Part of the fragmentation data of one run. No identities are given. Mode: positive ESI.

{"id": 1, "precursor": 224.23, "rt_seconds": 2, "ms2": [[224.06,100],[224.47,12],[165.11,2],[205.97,2],[207.03,1],[179.15,1],[195.17,1],[182.95,1]]}

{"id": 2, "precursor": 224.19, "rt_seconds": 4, "ms2": [[224.08,100],[224.53,11],[165.06,4],[207.06,3],[205.91,1],[200.89,1],[195.10,1],[204.98,1],[187.20,1]]}

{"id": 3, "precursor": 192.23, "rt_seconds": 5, "ms2": [[192.08,100],[192.55,11],[134.08,2],[133.23,1],[174.93,1],[173.07,1],[165.04,1],[146.08,1],[151.18,1]]}

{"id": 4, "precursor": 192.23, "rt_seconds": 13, "ms2": [[192.12,100],[192.60,11],[173.04,1],[133.22,1],[145.99,1],[147.07,1],[151.13,1],[164.83,1],[173.98,1]]}

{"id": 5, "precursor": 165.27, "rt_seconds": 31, "ms2": [[93.46,100],[121.24,51],[119.19,18],[93.93,8],[122.19,7]]}

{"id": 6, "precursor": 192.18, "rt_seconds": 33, "ms2": [[192.11,100],[192.57,10],[133.22,3],[172.98,3],[151.11,1],[175.04,1],[173.81,1],[145.97,1],[163.13,1]]}

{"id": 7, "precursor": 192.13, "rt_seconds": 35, "ms2": [[192.11,100],[172.98,3],[133.23,3],[145.95,1],[164.97,1],[164.01,1]]}

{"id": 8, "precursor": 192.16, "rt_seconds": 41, "ms2": [[192.10,100],[192.55,10],[133.22,2],[173.02,1],[174.07,1],[146.09,1],[147.10,1],[134.17,1],[165.09,1],[163.91,1]]}

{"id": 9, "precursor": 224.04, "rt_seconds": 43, "ms2": [[224.08,100],[165.05,5],[206.03,2],[121.26,2],[201.07,1],[177.20,1],[181.95,1],[194.95,1],[179.15,1],[147.19,1]]}

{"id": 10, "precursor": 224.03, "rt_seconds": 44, "ms2": [[224.06,100],[164.98,4],[205.01,2],[201.01,2],[206.02,2],[179.07,1],[195.04,1],[166.04,1],[182.98,1],[183.95,1]]}

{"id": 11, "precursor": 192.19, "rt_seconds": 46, "ms2": [[192.10,100],[133.18,3],[172.96,3],[147.07,1],[165.02,1]]}

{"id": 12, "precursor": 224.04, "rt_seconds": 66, "ms2": [[224.09,100],[165.10,4],[205.97,2],[204.96,2],[207.07,1],[200.95,1],[178.96,1],[167.07,1],[179.94,1],[201.95,1]]}

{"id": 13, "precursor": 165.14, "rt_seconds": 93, "ms2": [[123.19,100],[93.45,24],[146.32,21],[123.67,4]]}

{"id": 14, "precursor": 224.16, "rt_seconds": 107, "ms2": [[224.08,100],[165.05,3],[205.93,1],[167.07,1],[204.95,1],[207.05,1],[214.82,1]]}

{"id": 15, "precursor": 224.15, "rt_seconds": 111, "ms2": [[224.09,100],[165.05,4],[205.12,1],[179.06,1],[200.92,1],[206.01,1],[201.90,1],[203.89,1],[163.07,1],[189.07,1]]}

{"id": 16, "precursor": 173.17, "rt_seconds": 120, "ms2": [[132.07,100],[148.07,48],[132.55,4]]}

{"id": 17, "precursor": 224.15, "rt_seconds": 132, "ms2": [[224.11,100],[165.06,3],[205.95,2],[204.92,1],[200.95,1],[206.96,1],[182.92,1]]}

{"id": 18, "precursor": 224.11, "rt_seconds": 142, "ms2": [[224.08,100],[206.06,3],[165.08,3],[200.95,1],[183.13,1],[146.07,1],[161.18,1],[178.13,1],[206.84,1]]}

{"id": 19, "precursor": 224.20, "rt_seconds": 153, "ms2": [[224.08,100],[224.55,10],[165.03,2],[205.06,1],[182.91,1],[205.96,1],[166.08,1],[149.09,1],[199.94,1],[179.11,1]]}

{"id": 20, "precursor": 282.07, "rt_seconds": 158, "ms2": [[199.96,100],[200.99,38],[236.91,21],[273.45,17],[191.94,10],[191.32,10],[127.07,8],[200.45,6],[181.95,5]]}

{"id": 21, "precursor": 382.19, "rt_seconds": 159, "ms2": [[381.98,100],[328.01,32],[363.97,30],[277.95,28],[202.97,12],[382.44,9],[235.95,8],[278.98,8],[261.96,6],[320.93,6]]}

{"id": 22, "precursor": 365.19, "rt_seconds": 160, "ms2": [[365.11,100],[365.56,10],[274.03,8],[282.01,8],[304.96,7],[347.08,5],[282.99,5],[272.95,5],[274.98,5],[305.43,4]]}

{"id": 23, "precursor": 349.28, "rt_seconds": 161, "ms2": [[349.07,100],[349.50,10],[331.03,2],[339.13,2],[289.93,2],[267.11,1],[186.94,1],[278.95,1],[317.95,1],[302.95,1]]}

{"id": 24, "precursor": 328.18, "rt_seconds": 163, "ms2": [[309.95,100],[291.95,88],[249.94,38],[279.82,38],[146.95,34],[266.95,30],[310.44,5],[292.41,5]]}

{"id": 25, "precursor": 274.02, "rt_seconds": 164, "ms2": [[183.45,100],[265.95,75],[183.95,73],[203.00,68],[162.07,61],[229.07,60],[163.07,56],[198.45,45],[229.94,37],[191.95,35]]}

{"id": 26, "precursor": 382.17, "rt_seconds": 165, "ms2": [[289.99,100],[382.00,92],[291.01,70],[362.98,54],[322.07,39],[219.05,35],[292.08,31],[365.19,28],[345.95,23],[183.07,21]]}

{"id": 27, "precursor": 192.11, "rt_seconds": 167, "ms2": [[192.10,100],[133.14,4],[174.99,3],[157.03,2],[183.05,1],[174.00,1],[58.90,1],[147.01,1],[135.14,1],[181.86,1]]}

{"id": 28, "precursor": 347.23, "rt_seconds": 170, "ms2": [[317.08,100],[317.96,34],[185.20,27],[328.95,27],[275.07,27],[347.14,27],[298.95,23],[300.20,22],[230.95,21],[202.94,19]]}

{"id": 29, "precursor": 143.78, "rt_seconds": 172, "ms2": [[144.19,100]]}

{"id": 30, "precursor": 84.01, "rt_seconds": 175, "ms2": [[83.61,100],[82.74,7]]}

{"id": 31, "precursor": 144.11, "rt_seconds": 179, "ms2": [[144.17,100],[125.27,2],[126.14,1]]}

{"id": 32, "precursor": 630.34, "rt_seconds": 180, "ms2": [[437.98,100],[394.05,42],[318.99,38],[331.99,23],[611.96,16],[438.96,14],[321.95,11],[437.03,11],[438.43,10],[420.97,5]]}

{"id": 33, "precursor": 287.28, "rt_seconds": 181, "ms2": [[269.05,100],[144.14,87],[269.92,85],[251.00,64],[163.07,41],[241.84,25],[277.95,22],[177.07,19],[192.07,19],[223.78,18]]}

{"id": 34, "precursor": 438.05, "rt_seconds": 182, "ms2": [[318.96,100],[331.99,93],[321.97,35],[394.04,33],[348.02,21],[419.96,10],[313.91,10],[263.92,8],[332.46,7],[319.44,7]]}

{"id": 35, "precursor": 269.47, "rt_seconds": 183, "ms2": [[145.06,100],[163.02,48],[233.32,24],[97.42,18],[84.58,18],[241.95,18],[103.32,17],[223.82,17],[158.82,17],[251.19,14]]}

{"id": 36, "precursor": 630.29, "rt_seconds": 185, "ms2": [[437.97,100],[331.99,83],[318.99,47],[321.95,39],[438.98,14],[436.99,11],[438.47,9],[409.93,8],[332.45,7],[393.99,6]]}

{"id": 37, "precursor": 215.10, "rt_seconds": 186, "ms2": [[214.99,100],[197.06,13],[197.59,6],[191.89,6],[198.06,4],[193.07,4],[196.07,4],[202.07,3],[163.07,3],[123.32,2]]}

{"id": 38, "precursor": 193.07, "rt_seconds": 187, "ms2": [[193.06,100],[147.03,49],[157.01,27],[174.98,23],[133.18,15],[129.19,15],[146.11,14],[163.94,11],[139.25,10],[135.19,9]]}

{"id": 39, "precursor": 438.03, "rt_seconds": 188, "ms2": [[332.00,100],[318.95,88],[305.98,62],[348.20,43],[307.32,42],[321.90,26],[301.95,21],[304.82,17],[300.95,16],[234.82,13]]}

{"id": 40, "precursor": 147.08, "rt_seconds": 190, "ms2": [[129.11,100],[111.33,89],[130.19,86],[128.07,29],[129.53,12],[120.19,11],[111.78,8],[130.67,5]]}

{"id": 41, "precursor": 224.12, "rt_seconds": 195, "ms2": [[224.09,100],[164.98,4],[201.00,1],[204.98,1]]}

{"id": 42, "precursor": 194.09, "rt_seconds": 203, "ms2": [[194.07,100],[147.14,4],[175.09,2],[135.19,2],[176.98,1],[157.04,1],[175.95,1],[164.94,1],[152.90,1],[183.94,1]]}

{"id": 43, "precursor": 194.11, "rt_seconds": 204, "ms2": [[194.06,100],[147.06,8],[175.00,3],[164.97,2],[179.57,1],[135.14,1],[133.20,1],[157.07,1],[151.14,1]]}

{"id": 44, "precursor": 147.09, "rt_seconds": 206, "ms2": [[129.19,100],[111.32,72],[69.82,65],[87.44,57],[118.95,42],[85.55,6]]}

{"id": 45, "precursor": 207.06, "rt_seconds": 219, "ms2": [[179.02,100],[143.09,81],[161.05,48],[160.31,17],[115.32,13],[181.20,12],[180.23,11],[143.89,9],[163.85,8],[133.07,8]]}

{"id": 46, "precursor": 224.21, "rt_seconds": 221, "ms2": [[224.04,100],[224.48,10],[206.97,6],[165.10,3],[161.01,2],[206.00,2],[179.03,1],[204.96,1],[167.14,1],[208.04,1]]}

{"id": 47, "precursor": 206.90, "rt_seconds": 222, "ms2": [[178.95,100],[161.12,88],[143.10,59],[178.32,58],[147.07,37],[159.72,36],[119.07,35],[162.82,20],[160.19,10],[161.58,5]]}

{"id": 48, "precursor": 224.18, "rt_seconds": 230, "ms2": [[224.07,100],[206.95,9],[165.05,6],[205.92,2],[204.92,2],[207.86,1],[200.98,1],[183.88,1],[166.07,1],[179.07,1]]}

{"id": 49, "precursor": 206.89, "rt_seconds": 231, "ms2": [[161.05,100],[174.97,66],[143.07,50],[101.45,28],[132.82,14],[123.19,14],[159.95,11],[164.20,8],[189.07,8],[181.82,7]]}

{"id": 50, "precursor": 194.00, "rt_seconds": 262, "ms2": [[194.09,100],[175.08,3],[176.98,2],[151.04,1],[147.14,1],[135.87,1]]}

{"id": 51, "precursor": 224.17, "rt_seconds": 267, "ms2": [[224.09,100],[224.54,12],[164.98,2],[205.95,2],[206.88,1],[205.01,1],[176.94,1],[200.91,1],[195.07,1]]}

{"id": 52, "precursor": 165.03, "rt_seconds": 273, "ms2": [[121.27,100],[93.53,98],[122.32,34],[121.77,5],[77.79,5],[94.06,4]]}

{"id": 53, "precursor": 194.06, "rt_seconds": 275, "ms2": [[194.09,100],[175.07,2],[151.20,1],[176.88,1],[135.17,1],[175.95,1]]}

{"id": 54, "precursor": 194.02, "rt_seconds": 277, "ms2": [[194.06,100],[135.16,2],[175.03,2],[133.12,1],[175.95,1]]}

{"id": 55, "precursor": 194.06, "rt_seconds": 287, "ms2": [[194.05,100],[175.03,2],[175.95,2],[135.18,1],[147.10,1],[176.96,1]]}

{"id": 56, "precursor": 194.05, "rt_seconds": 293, "ms2": [[194.08,100],[135.14,2],[147.01,1],[149.01,1],[156.18,1]]}

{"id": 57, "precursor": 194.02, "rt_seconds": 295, "ms2": [[194.10,100],[135.14,2],[147.05,2],[176.00,1],[175.04,1],[176.93,1],[148.95,1]]}

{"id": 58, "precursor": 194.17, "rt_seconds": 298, "ms2": [[194.07,100],[175.09,2],[135.07,1],[177.18,1],[176.02,1],[147.15,1],[164.97,1]]}

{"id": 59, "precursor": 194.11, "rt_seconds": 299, "ms2": [[194.07,100],[174.99,3],[135.11,1],[175.95,1],[164.95,1]]}

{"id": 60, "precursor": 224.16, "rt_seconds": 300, "ms2": [[224.06,100],[224.56,9],[165.03,5],[205.86,2],[177.08,1],[183.10,1],[205.04,1],[195.15,1]]}

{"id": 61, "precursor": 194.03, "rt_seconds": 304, "ms2": [[194.05,100],[135.17,2],[174.98,1],[177.22,1],[175.96,1]]}

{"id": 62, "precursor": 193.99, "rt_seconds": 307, "ms2": [[194.07,100],[147.14,2],[135.18,1],[177.14,1],[174.97,1]]}

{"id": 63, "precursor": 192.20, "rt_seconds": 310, "ms2": [[192.09,100],[192.57,10],[133.22,2],[175.04,1],[163.94,1],[145.97,1],[173.16,1],[163.04,1]]}

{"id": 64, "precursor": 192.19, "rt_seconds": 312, "ms2": [[192.10,100],[192.57,11],[133.24,2],[172.92,1],[146.07,1],[58.96,1],[170.20,1],[147.18,1]]}

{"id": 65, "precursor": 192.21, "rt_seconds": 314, "ms2": [[192.10,100],[192.57,10],[133.17,4],[173.02,1],[134.15,1],[163.12,1],[175.03,1],[146.08,1]]}

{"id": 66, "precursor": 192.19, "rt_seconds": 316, "ms2": [[192.11,100],[192.57,11],[163.15,2],[133.27,1],[174.95,1],[172.93,1],[146.14,1]]}

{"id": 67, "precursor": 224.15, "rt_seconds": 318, "ms2": [[224.09,100],[165.03,2],[205.96,1],[121.23,1],[178.81,1],[202.78,1],[204.99,1],[176.98,1]]}

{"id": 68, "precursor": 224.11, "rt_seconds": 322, "ms2": [[224.08,100],[165.13,5],[206.02,3],[194.95,2],[177.03,1],[178.97,1],[200.99,1],[204.96,1],[206.97,1]]}

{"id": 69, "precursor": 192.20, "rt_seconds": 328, "ms2": [[192.08,100],[192.60,10],[133.16,2],[146.05,1],[164.94,1],[172.91,1],[175.10,1]]}

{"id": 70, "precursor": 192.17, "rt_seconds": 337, "ms2": [[192.11,100],[133.10,2],[146.02,1],[163.06,1],[164.95,1],[178.94,1],[58.91,1]]}

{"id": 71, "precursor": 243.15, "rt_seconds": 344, "ms2": [[243.00,100],[243.47,9],[240.99,3],[225.05,2],[198.95,2],[147.19,2],[204.14,1],[224.07,1],[220.46,1],[212.57,1]]}

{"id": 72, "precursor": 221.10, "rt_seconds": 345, "ms2": [[175.02,100],[147.10,25],[157.02,24],[221.00,16],[176.01,8],[175.53,7],[203.87,5],[201.94,4]]}

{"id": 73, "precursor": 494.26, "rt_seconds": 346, "ms2": [[394.85,100],[447.98,78],[446.91,74],[402.13,66],[396.04,56],[334.95,53],[474.79,52],[456.64,49],[420.74,44],[245.94,40]]}

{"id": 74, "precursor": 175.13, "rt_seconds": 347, "ms2": [[147.00,100],[157.03,87],[157.96,50],[117.19,36],[85.69,11],[147.51,5],[156.20,5]]}

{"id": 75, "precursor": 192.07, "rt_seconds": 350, "ms2": [[192.10,100],[133.24,2],[162.94,1],[58.94,1]]}

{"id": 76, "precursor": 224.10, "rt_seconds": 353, "ms2": [[224.07,100],[165.02,3],[205.90,2],[204.94,2],[207.03,1],[178.95,1],[194.96,1],[221.74,1],[200.92,1]]}

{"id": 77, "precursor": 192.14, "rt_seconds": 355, "ms2": [[192.11,100],[133.17,3],[173.01,1]]}

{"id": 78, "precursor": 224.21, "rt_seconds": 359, "ms2": [[224.09,100],[224.58,9],[205.95,2],[165.04,2],[205.09,1],[177.00,1],[179.16,1],[207.04,1]]}

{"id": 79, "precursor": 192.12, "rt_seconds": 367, "ms2": [[192.09,100],[133.17,2],[145.96,1],[172.95,1]]}

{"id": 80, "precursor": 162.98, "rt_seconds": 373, "ms2": [[163.04,100],[117.29,8],[145.07,6],[144.00,3],[142.07,1],[159.95,1],[131.16,1]]}

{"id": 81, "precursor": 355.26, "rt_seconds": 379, "ms2": [[163.05,100],[337.07,28],[180.96,16],[291.04,14],[272.98,12],[355.05,9],[163.54,8],[319.02,8],[309.04,8],[338.04,7]]}

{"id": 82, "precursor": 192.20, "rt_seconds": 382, "ms2": [[192.10,100],[192.56,12],[133.18,2],[146.03,1],[147.10,1],[173.01,1],[157.04,1]]}

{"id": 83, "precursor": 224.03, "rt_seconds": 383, "ms2": [[224.07,100],[165.06,4],[206.02,2],[200.91,1],[204.04,1],[183.03,1]]}

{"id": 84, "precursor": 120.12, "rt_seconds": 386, "ms2": [[120.28,100],[119.24,12]]}

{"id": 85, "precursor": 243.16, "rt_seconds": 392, "ms2": [[243.02,100],[225.01,6],[199.88,5],[224.05,4],[168.96,3],[230.27,3],[226.04,2],[184.90,2],[201.95,2],[212.20,2]]}

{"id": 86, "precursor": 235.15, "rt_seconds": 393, "ms2": [[143.09,100],[161.03,81],[113.29,43],[235.01,39],[179.04,27],[207.00,16],[115.24,14],[188.97,11],[171.04,9],[143.58,8]]}

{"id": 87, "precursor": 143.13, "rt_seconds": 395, "ms2": [[115.22,100],[99.38,51],[111.21,14],[87.54,7],[99.80,7],[115.72,7],[113.20,5],[83.49,5],[112.19,5],[110.32,4]]}

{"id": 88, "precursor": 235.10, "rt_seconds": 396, "ms2": [[143.08,100],[160.98,67],[113.28,37],[235.00,30],[179.07,19],[143.55,10],[115.23,10],[206.97,9],[216.98,8],[133.14,7]]}

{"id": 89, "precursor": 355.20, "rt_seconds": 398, "ms2": [[162.99,100],[281.08,64],[327.06,55],[337.09,52],[319.02,27],[181.12,24],[291.00,16],[295.95,15],[272.96,14],[355.03,14]]}

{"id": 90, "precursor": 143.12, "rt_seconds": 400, "ms2": [[115.28,100],[111.20,28],[99.44,22],[115.77,4]]}

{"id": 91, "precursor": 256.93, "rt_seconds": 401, "ms2": [[123.32,100],[228.95,86],[195.94,24],[234.94,13],[153.92,9],[211.17,8],[123.80,5],[229.42,5]]}

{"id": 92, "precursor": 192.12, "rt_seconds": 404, "ms2": [[192.11,100],[133.19,2],[147.15,1],[163.02,1],[173.00,1]]}

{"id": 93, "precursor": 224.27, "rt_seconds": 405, "ms2": [[224.07,100],[224.54,10],[165.04,5],[220.86,1],[205.95,1],[205.06,1],[211.82,1],[166.08,1]]}

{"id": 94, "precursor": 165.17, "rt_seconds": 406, "ms2": [[147.07,100],[93.66,65],[121.20,42],[147.50,5]]}

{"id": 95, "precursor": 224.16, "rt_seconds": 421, "ms2": [[224.08,100],[224.55,11],[165.09,5],[206.00,2],[177.04,1],[205.07,1],[182.99,1],[200.82,1]]}

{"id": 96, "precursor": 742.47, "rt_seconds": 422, "ms2": [[515.09,100],[689.16,67],[597.11,29],[405.07,20],[497.09,17],[707.07,10],[515.54,10],[295.02,7],[689.59,7],[423.13,5]]}

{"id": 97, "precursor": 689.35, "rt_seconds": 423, "ms2": [[497.08,100],[469.13,28],[341.08,10],[497.53,10],[295.01,6],[323.04,5]]}

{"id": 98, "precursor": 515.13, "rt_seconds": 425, "ms2": [[295.05,100],[341.06,78],[469.11,36],[323.02,30],[277.02,10],[295.55,8],[341.56,5],[296.05,5],[278.99,4],[469.56,4]]}

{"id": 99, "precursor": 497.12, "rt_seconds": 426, "ms2": [[469.09,100],[341.07,95],[295.01,79],[323.04,71],[451.08,36],[433.09,17],[469.56,9],[341.53,9],[297.01,8],[295.50,6]]}

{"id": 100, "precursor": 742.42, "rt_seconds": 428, "ms2": [[515.11,100],[689.16,99],[497.08,49],[597.14,14],[405.07,12],[707.05,10],[341.03,9],[689.67,8],[323.04,8],[515.60,7]]}

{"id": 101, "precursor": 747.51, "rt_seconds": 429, "ms2": [[729.18,100],[591.14,70],[609.11,51],[573.11,38],[711.18,25],[610.08,24],[730.13,23],[435.07,20],[693.20,18],[701.23,15]]}

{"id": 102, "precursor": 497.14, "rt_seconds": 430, "ms2": [[341.04,100],[469.06,86],[295.03,70],[323.03,66],[451.09,32],[433.06,26],[341.52,9],[297.06,8],[469.55,7],[276.99,5]]}

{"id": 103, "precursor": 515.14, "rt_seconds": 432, "ms2": [[295.03,100],[341.02,66],[323.07,42],[469.09,26],[276.96,10],[295.55,7],[450.97,4]]}

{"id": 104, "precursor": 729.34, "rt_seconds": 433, "ms2": [[711.28,100],[555.07,87],[574.08,50],[592.22,46],[712.21,38],[556.32,36],[693.07,24],[684.20,23],[614.57,21],[518.82,19]]}

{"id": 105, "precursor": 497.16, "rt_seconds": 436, "ms2": [[341.01,100],[323.05,72],[295.04,71],[469.10,60],[451.06,36],[433.04,31],[479.11,18],[276.96,12],[313.07,11],[341.48,8]]}

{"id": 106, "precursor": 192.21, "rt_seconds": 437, "ms2": [[192.10,100],[192.58,10],[133.21,2],[174.97,1]]}

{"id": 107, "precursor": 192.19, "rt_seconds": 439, "ms2": [[192.10,100],[192.57,11],[172.90,1],[163.07,1]]}

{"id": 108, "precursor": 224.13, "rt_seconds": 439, "ms2": [[224.06,100],[165.05,6],[177.03,1],[179.07,1],[183.82,1],[205.07,1],[166.02,1],[200.97,1],[206.02,1],[182.93,1]]}

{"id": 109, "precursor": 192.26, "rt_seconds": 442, "ms2": [[192.11,100],[192.61,10],[133.20,2],[163.07,1],[134.16,1],[173.02,1],[58.90,1],[147.05,1],[151.04,1]]}

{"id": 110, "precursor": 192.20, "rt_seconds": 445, "ms2": [[192.09,100],[133.17,2],[172.98,1],[150.87,1]]}

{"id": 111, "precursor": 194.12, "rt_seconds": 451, "ms2": [[194.09,100],[174.99,2],[175.99,1],[133.20,1],[135.16,1],[176.98,1],[146.97,1]]}

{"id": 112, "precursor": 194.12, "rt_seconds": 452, "ms2": [[194.08,100],[175.12,3],[176.01,2],[133.13,1],[191.92,1],[151.09,1],[58.93,1],[147.15,1],[161.05,1],[165.07,1]]}

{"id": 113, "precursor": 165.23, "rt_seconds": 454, "ms2": [[93.48,100],[121.17,15],[146.04,5],[93.94,5],[91.42,5]]}

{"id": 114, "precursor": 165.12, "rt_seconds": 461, "ms2": [[93.52,100],[121.08,71],[91.32,21]]}

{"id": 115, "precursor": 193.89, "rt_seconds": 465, "ms2": [[192.10,100],[194.07,78],[193.49,6]]}

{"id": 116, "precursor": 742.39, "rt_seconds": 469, "ms2": [[295.05,100],[515.08,76],[243.01,29],[487.09,29],[497.11,24],[447.11,19],[323.04,17],[707.12,15],[341.08,11],[689.12,10]]}

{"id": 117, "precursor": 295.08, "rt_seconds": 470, "ms2": [[284.98,100],[267.00,83],[295.10,81],[248.92,63],[277.07,19],[285.41,10],[248.19,7],[267.49,5],[249.40,4]]}

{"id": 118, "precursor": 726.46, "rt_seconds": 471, "ms2": [[709.12,100],[355.09,84],[517.08,41],[499.12,26],[709.49,15],[691.17,7],[355.57,5],[337.07,5]]}

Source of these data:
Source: Heteropterys umbellata
Mass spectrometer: Amazon SL (Bruker Daltonics amaZon series)
Preparation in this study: Dried plant material extracted with 80% ethanol; Shimadzu HPLC, Phenomenex C18 Luna column (250 x 4.6 mm, 5 um); Bruker Amazon SL ion trap, ESI positive, auto MSn.
Method: LC-MS/MS positive ESI, C18, ion trap
Setting: Sao , Brazil
Material: leaves
Extract: ethanol-water (4:1)
Dataset: Heteropterys umbellata (Malpighiaceae) plant extracts
Tags: Malpighiaceae, Plants, Untargeted
Accession: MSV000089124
